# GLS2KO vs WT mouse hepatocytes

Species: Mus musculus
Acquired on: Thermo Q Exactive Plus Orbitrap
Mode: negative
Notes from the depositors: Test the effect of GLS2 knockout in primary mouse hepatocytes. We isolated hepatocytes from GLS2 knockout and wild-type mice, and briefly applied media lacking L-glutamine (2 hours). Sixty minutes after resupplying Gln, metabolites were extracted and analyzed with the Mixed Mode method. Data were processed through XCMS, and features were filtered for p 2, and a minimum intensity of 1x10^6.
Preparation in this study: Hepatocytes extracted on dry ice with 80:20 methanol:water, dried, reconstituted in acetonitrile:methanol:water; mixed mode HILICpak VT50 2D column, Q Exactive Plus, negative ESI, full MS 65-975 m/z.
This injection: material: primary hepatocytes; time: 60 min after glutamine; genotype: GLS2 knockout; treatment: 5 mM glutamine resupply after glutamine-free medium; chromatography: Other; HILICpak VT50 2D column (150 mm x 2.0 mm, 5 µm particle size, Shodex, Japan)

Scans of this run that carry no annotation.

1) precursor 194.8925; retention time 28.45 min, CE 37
mz = np.array([126.905, 194.893])
intensity = np.array([100, 4])

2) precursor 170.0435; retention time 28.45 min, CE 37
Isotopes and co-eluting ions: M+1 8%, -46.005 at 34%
mz = np.array([102.056, 170.046, 72.489, 54.828, 98.291, 62.947, 57.241])
intensity = np.array([100, 11, 10, 9, 9, 7, 7])

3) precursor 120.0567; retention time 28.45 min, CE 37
mz = np.array([120.057, 106.217, 86.740, 108.522, 69.243, 70.242])
intensity = np.array([100, 13, 12, 12, 12, 10])

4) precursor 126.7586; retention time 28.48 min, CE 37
mz = np.array([126.905, 127.049])
intensity = np.array([100, 1])

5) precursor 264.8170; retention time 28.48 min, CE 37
mz = np.array([98.949, 126.905, 92.203, 139.425])
intensity = np.array([100, 72, 9, 9])

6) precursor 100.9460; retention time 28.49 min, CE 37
mz = np.array([100.946, 84.951])
intensity = np.array([100, 5])

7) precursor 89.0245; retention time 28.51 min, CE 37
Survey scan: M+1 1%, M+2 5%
mz = np.array([89.024, 71.094, 77.671, 83.262, 70.695, 64.990])
intensity = np.array([100, 30, 7, 6, 6, 6])

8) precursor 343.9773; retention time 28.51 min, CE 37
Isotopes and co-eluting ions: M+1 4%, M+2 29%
mz = np.array([98.949, 284.296, 87.596, 58.150, 81.211, 65.844])
intensity = np.array([100, 9, 8, 8, 8, 7])

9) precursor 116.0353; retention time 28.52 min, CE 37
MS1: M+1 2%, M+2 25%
mz = np.array([89.014, 67.142, 111.637, 67.139])
intensity = np.array([100, 10, 8, 8])

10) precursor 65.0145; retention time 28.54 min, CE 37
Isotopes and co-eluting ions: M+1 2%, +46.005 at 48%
mz = np.array([65.015, 64.007])
intensity = np.array([100, 6])

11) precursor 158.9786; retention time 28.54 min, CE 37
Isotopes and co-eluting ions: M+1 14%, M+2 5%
mz = np.array([130.984, 102.989, 129.948, 105.101])
intensity = np.array([100, 46, 9, 8])

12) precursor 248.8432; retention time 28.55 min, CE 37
mz = np.array([98.949, 248.843, 126.905, 112.986])
intensity = np.array([100, 20, 10, 3])

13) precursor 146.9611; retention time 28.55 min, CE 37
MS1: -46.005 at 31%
mz = np.array([71.250, 142.570, 112.328, 91.035, 53.860, 100.992])
intensity = np.array([100, 21, 18, 18, 18, 16])

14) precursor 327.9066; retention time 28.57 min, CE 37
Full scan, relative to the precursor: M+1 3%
mz = np.array([126.905, 71.258])
intensity = np.array([100, 3])

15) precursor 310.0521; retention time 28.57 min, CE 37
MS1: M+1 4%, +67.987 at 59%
mz = np.array([102.056, 170.044, 174.077, 143.926])
intensity = np.array([100, 19, 18, 15])

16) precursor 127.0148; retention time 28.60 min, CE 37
mz = np.array([126.905, 127.050])
intensity = np.array([100, 1])

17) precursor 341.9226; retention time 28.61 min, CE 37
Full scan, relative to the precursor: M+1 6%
mz = np.array([126.905, 71.486])
intensity = np.array([100, 8])

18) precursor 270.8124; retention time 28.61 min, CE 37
mz = np.array([126.905, 71.761, 65.617])
intensity = np.array([100, 7, 2])

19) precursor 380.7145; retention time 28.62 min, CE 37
mz = np.array([126.905, 380.715])
intensity = np.array([100, 13])

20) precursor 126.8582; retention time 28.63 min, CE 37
mz = np.array([126.905])
intensity = np.array([100])

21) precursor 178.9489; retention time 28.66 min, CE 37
mz = np.array([150.954, 122.959, 56.997, 129.651])
intensity = np.array([100, 33, 15, 14])

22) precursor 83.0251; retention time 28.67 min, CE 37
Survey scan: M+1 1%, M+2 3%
mz = np.array([83.025, 73.041, 73.895])
intensity = np.array([100, 4, 3])

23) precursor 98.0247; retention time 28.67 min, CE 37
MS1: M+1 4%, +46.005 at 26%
mz = np.array([71.282, 90.924])
intensity = np.array([100, 15])

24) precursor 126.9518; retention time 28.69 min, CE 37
mz = np.array([126.905])
intensity = np.array([100])

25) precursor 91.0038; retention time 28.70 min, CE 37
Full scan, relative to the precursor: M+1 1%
mz = np.array([72.690, 54.944, 68.480])
intensity = np.array([100, 68, 65])

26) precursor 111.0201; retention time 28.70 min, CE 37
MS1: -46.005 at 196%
mz = np.array([111.020, 72.341, 63.019])
intensity = np.array([100, 88, 75])

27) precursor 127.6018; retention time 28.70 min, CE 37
mz = np.array([59.507, 96.733, 66.344, 124.364, 50.859])
intensity = np.array([100, 100, 99, 94, 92])

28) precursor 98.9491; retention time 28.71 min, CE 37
mz = np.array([98.949, 82.954])
intensity = np.array([100, 4])

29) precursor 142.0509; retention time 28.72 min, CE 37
mz = np.array([128.759, 90.647, 65.260, 123.390, 57.136, 85.074])
intensity = np.array([100, 94, 89, 76, 76, 75])

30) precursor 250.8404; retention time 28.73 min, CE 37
mz = np.array([100.946, 250.840, 126.905])
intensity = np.array([100, 16, 12])

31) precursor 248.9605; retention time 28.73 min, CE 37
mz = np.array([98.949, 126.905])
intensity = np.array([100, 12])

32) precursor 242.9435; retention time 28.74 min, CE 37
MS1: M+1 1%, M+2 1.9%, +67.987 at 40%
mz = np.array([174.956, 146.961, 118.966, 137.956, 173.039, 58.999, 60.011])
intensity = np.array([100, 60, 21, 3, 2, 2, 2])

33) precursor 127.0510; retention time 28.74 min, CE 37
mz = np.array([126.905, 127.049])
intensity = np.array([100, 1])

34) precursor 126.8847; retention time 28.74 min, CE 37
mz = np.array([126.905, 127.051])
intensity = np.array([100, 1])

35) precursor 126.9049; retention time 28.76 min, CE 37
mz = np.array([126.905, 127.047])
intensity = np.array([100, 1])

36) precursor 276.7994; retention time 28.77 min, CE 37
mz = np.array([126.905, 276.800])
intensity = np.array([100, 89])

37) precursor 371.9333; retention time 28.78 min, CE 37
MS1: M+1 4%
mz = np.array([126.905])
intensity = np.array([100])

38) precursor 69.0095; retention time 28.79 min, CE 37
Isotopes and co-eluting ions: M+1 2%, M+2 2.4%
mz = np.array([69.009])
intensity = np.array([100])

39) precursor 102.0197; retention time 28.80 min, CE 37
mz = np.array([50.686, 81.108, 91.464])
intensity = np.array([100, 93, 92])

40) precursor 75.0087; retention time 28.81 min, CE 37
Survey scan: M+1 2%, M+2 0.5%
mz = np.array([75.009, 72.993, 71.351])
intensity = np.array([100, 6, 2])
